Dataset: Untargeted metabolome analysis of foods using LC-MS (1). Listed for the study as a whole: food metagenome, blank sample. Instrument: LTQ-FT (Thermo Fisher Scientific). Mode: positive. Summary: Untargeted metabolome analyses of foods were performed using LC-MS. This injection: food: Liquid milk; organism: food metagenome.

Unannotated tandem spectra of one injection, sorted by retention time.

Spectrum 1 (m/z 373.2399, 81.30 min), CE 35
# VERY STRONG
279.114 / 355.256
# STRONG
337.408
# MEDIUM
197.014 / 249.249 / 265.054 / 283.287 / 339.383
# WEAK
169.173 / 356.097

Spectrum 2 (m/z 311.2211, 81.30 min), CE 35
# VERY STRONG
293.159
# MEDIUM
275.158
# WEAK
253.060 / 267.144

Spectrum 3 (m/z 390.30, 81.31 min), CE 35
# VERY STRONG
341.293
# MEDIUM
359.122
# WEAK
355.301 / 372.229

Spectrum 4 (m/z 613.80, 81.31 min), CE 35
# VERY STRONG
595.377 / 596.373
# STRONG
508.259 / 516.452
# MEDIUM
321.381 / 419.201 / 452.391 / 539.944 / 552.346 / 570.721

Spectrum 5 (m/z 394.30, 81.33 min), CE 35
# VERY STRONG
376.267
# STRONG
341.183 / 358.213 / 385.421
# MEDIUM
271.138 / 272.997 / 307.184 / 309.105 / 377.306 / 384.671

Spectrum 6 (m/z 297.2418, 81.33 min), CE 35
# VERY STRONG
279.183
# MEDIUM
239.109
# WEAK
197.130 / 210.947 / 221.127 / 224.925 / 233.152

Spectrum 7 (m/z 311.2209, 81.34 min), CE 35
# VERY STRONG
293.255
# MEDIUM
275.218
# WEAK
225.116 / 239.166 / 251.091 / 253.031 / 265.074

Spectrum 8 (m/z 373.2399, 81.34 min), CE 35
# VERY STRONG
355.315
# MEDIUM
172.985 / 174.967 / 265.233 / 279.284 / 281.317 / 289.098 / 337.351 / 354.674 / 356.363

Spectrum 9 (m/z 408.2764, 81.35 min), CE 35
# VERY STRONG
341.345 / 391.268
# STRONG
374.452 / 390.209
# MEDIUM
257.251 / 283.242 / 325.275 / 341.954 / 343.307 / 392.903

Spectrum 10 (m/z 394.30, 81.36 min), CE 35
# VERY STRONG
341.287 / 377.372
# STRONG
237.114 / 375.432 / 376.316
# MEDIUM
331.395 / 345.146 / 358.949 / 367.905 / 389.878

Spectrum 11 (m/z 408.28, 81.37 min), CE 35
# VERY STRONG
390.253
# STRONG
323.284 / 341.290 / 359.124
# MEDIUM
193.190 / 273.271 / 295.994 / 337.385 / 373.299 / 391.150

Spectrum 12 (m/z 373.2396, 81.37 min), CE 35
# VERY STRONG
355.178
# STRONG
279.269
# MEDIUM
281.218 / 337.291
# WEAK
158.844 / 169.120 / 173.121 / 211.015 / 283.232 / 356.025

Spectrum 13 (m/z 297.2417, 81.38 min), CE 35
# VERY STRONG
279.268
# MEDIUM
239.163
# WEAK
196.883 / 199.203 / 237.029 / 243.265 / 261.316 / 288.189

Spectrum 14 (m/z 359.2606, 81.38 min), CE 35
# VERY STRONG
342.202
# STRONG
341.423 / 343.030
# MEDIUM
235.161 / 251.318 / 252.258 / 265.282 / 328.991
# WEAK
179.204 / 275.172

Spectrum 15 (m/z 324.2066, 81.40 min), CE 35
# VERY STRONG
268.199
# WEAK
212.046

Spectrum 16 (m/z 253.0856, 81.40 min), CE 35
# VERY STRONG
151.030 / 235.167
# MEDIUM
95.039 / 140.991 / 152.166 / 157.093 / 192.108 / 207.192 / 216.878 / 238.299

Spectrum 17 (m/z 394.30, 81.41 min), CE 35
# VERY STRONG
341.154
# STRONG
309.191 / 344.774 / 350.232 / 376.266 / 385.745
# MEDIUM
229.193 / 281.080 / 346.223 / 356.137

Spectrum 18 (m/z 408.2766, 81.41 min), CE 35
# VERY STRONG
323.204 / 341.300 / 390.373
# STRONG
373.043 / 387.682 / 391.205
# MEDIUM
299.247 / 314.316 / 346.037 / 355.042

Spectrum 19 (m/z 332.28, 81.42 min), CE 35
# VERY STRONG
251.161 / 279.150 / 314.969
# STRONG
139.099 / 239.061 / 247.266 / 265.184 / 301.349 / 323.161
# MEDIUM
313.763

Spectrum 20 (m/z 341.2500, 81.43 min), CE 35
# VERY STRONG
325.281
# WEAK
307.207

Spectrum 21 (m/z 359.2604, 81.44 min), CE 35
# VERY STRONG
341.389
# MEDIUM
251.244
# WEAK
241.043 / 247.233 / 265.202 / 323.283

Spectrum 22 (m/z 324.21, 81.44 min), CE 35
# VERY STRONG
268.145

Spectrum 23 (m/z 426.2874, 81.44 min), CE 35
# VERY STRONG
408.298
# MEDIUM
121.063 / 271.936 / 281.316 / 341.297 / 356.797 / 380.448 / 390.177 / 391.018 / 407.423

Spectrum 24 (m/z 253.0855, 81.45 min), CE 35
# VERY STRONG
151.083 / 235.081
# STRONG
197.031 / 225.052
# MEDIUM
154.976 / 193.151 / 194.910 / 207.086 / 211.194 / 238.097

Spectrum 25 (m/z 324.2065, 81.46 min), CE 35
# VERY STRONG
268.147
# WEAK
212.160

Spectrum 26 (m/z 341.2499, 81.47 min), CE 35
# VERY STRONG
325.220
# WEAK
307.361

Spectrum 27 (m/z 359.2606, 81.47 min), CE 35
# VERY STRONG
341.348
# MEDIUM
251.255 / 265.308
# WEAK
151.068 / 247.225 / 285.104 / 315.344

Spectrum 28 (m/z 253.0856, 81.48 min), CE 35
# VERY STRONG
151.092
# STRONG
235.029
# MEDIUM
165.181 / 217.194 / 237.971
# WEAK
102.933 / 156.914 / 195.245 / 197.194 / 223.001

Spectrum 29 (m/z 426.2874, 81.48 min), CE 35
# VERY STRONG
408.303
# MEDIUM
139.145 / 287.684 / 294.272 / 367.255 / 398.264 / 409.358 / 423.235
# WEAK
169.198 / 333.290

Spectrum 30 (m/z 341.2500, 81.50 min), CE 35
# VERY STRONG
325.230
# WEAK
307.214

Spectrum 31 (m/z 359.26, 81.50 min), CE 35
# VERY STRONG
341.422
# MEDIUM
251.257
# WEAK
187.000

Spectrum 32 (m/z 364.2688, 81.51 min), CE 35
# VERY STRONG
346.218 / 346.942
# STRONG
328.733
# MEDIUM
136.960 / 181.073 / 189.015 / 202.916 / 237.122 / 277.234 / 313.154

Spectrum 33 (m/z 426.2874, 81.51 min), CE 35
# VERY STRONG
408.156
# STRONG
352.160
# MEDIUM
126.081 / 323.140 / 343.074 / 359.341 / 385.154 / 391.124 / 409.444 / 417.257

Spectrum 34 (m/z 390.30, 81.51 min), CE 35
# VERY STRONG
341.224
# MEDIUM
359.025
# WEAK
201.912 / 329.951 / 355.138 / 373.200

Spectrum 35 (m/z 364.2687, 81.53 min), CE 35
# VERY STRONG
305.137 / 346.336
# STRONG
153.195 / 277.267 / 347.070
# MEDIUM
154.941 / 173.096 / 203.159 / 294.223 / 328.373

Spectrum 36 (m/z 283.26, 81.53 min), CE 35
# VERY STRONG
265.185
# STRONG
247.227
# MEDIUM
135.054
# WEAK
95.059 / 111.100 / 149.117 / 154.976 / 156.911 / 225.132 / 239.164

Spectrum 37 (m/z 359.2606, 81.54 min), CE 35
# VERY STRONG
342.232
# MEDIUM
211.253 / 235.072 / 251.301 / 252.271 / 275.126 / 311.079 / 325.120 / 341.254 / 343.160

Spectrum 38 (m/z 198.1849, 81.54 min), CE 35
# VERY STRONG
82.981 / 96.935 / 106.985
# STRONG
80.943 / 100.080 / 114.027 / 121.080 / 123.923 / 128.111 / 179.924

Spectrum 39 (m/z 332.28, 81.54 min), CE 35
# VERY STRONG
108.972 / 211.109 / 279.334 / 282.706 / 314.329 / 315.206
# STRONG
96.987 / 147.008 / 153.099 / 239.272

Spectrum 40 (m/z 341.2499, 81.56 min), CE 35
# VERY STRONG
323.284
# WEAK
120.915 / 305.336

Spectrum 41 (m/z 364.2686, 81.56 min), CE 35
# VERY STRONG
181.170 / 346.098
# STRONG
179.198 / 187.054 / 251.309 / 304.985 / 323.201 / 347.185
# MEDIUM
130.999 / 153.015

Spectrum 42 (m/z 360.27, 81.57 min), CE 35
# VERY STRONG
342.298
# STRONG
311.089 / 341.256 / 343.112
# MEDIUM
183.111 / 189.140 / 237.176 / 253.309 / 275.286 / 289.320

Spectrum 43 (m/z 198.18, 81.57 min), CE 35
# VERY STRONG
83.082 / 96.949 / 120.910
# STRONG
67.055 / 68.928 / 95.034 / 107.057 / 125.030 / 127.975 / 180.129

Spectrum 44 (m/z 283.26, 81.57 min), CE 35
# VERY STRONG
265.110
# MEDIUM
135.159 / 247.070
# WEAK
91.088 / 115.032 / 137.087 / 165.015 / 225.206 / 229.222 / 251.980

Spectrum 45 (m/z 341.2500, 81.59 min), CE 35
# VERY STRONG
323.285
# WEAK
120.880 / 247.280

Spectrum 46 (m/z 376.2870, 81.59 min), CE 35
# VERY STRONG
341.231 / 359.017
# STRONG
358.213
# MEDIUM
122.953 / 221.172 / 326.944
# WEAK
286.178 / 296.332 / 327.664 / 348.290

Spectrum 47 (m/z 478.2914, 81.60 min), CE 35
# VERY STRONG
460.410
# STRONG
337.379
# WEAK
258.130 / 328.191 / 414.732 / 417.126 / 418.823 / 447.140 / 459.790 / 463.537

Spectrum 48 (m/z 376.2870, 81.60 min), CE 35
# VERY STRONG
173.059 / 360.270
# MEDIUM
112.915 / 178.906 / 201.165 / 265.268 / 289.240 / 360.933
# WEAK
231.203 / 303.116

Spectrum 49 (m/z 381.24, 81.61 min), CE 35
# VERY STRONG
363.259
# WEAK
321.382 / 339.729 / 345.206 / 353.391 / 354.017 / 364.239

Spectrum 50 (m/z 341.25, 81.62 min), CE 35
# VERY STRONG
323.376
# WEAK
161.097 / 305.196

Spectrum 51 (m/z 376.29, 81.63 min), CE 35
# VERY STRONG
341.315
# STRONG
359.155
# MEDIUM
253.073 / 327.366 / 340.233 / 358.345
# WEAK
188.146 / 226.106 / 357.110 / 367.335

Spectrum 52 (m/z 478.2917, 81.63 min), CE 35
# VERY STRONG
460.300
# STRONG
337.272
# WEAK
223.108 / 265.318 / 289.139 / 417.145 / 435.203 / 469.235

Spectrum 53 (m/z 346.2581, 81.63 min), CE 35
# VERY STRONG
293.269 / 297.136 / 315.184 / 329.069
# STRONG
163.207 / 251.148 / 275.170 / 292.202 / 310.824 / 328.254

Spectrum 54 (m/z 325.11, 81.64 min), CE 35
# VERY STRONG
268.127 / 269.202
# STRONG
307.037
# MEDIUM
288.796
# WEAK
127.062 / 149.018 / 162.884 / 247.288 / 257.935 / 271.022

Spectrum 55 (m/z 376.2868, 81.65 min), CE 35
# VERY STRONG
341.339 / 358.662 / 359.264
# STRONG
327.000
# MEDIUM
167.018 / 225.013 / 234.058 / 265.189 / 327.770
# WEAK
330.695

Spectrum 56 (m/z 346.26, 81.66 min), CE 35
# VERY STRONG
328.330
# STRONG
235.258 / 253.262 / 310.688 / 314.998 / 329.279
# MEDIUM
179.224 / 211.009 / 255.033 / 275.087

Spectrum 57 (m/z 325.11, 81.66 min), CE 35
# VERY STRONG
268.204 / 269.212
# STRONG
307.221
# MEDIUM
288.827
# WEAK
111.840 / 203.918 / 253.145 / 255.105

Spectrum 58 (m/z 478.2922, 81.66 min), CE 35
# VERY STRONG
460.273
# WEAK
314.102 / 357.298 / 415.055 / 417.225

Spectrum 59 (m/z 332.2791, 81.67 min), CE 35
# VERY STRONG
314.274
# MEDIUM
205.163 / 233.258 / 265.181 / 283.038 / 291.108 / 304.067
# WEAK
165.129 / 168.903 / 191.055

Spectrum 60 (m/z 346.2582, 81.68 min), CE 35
# VERY STRONG
328.249 / 329.162
# STRONG
211.089 / 275.127 / 293.176
# MEDIUM
241.197 / 251.023 / 253.015 / 269.203 / 311.158
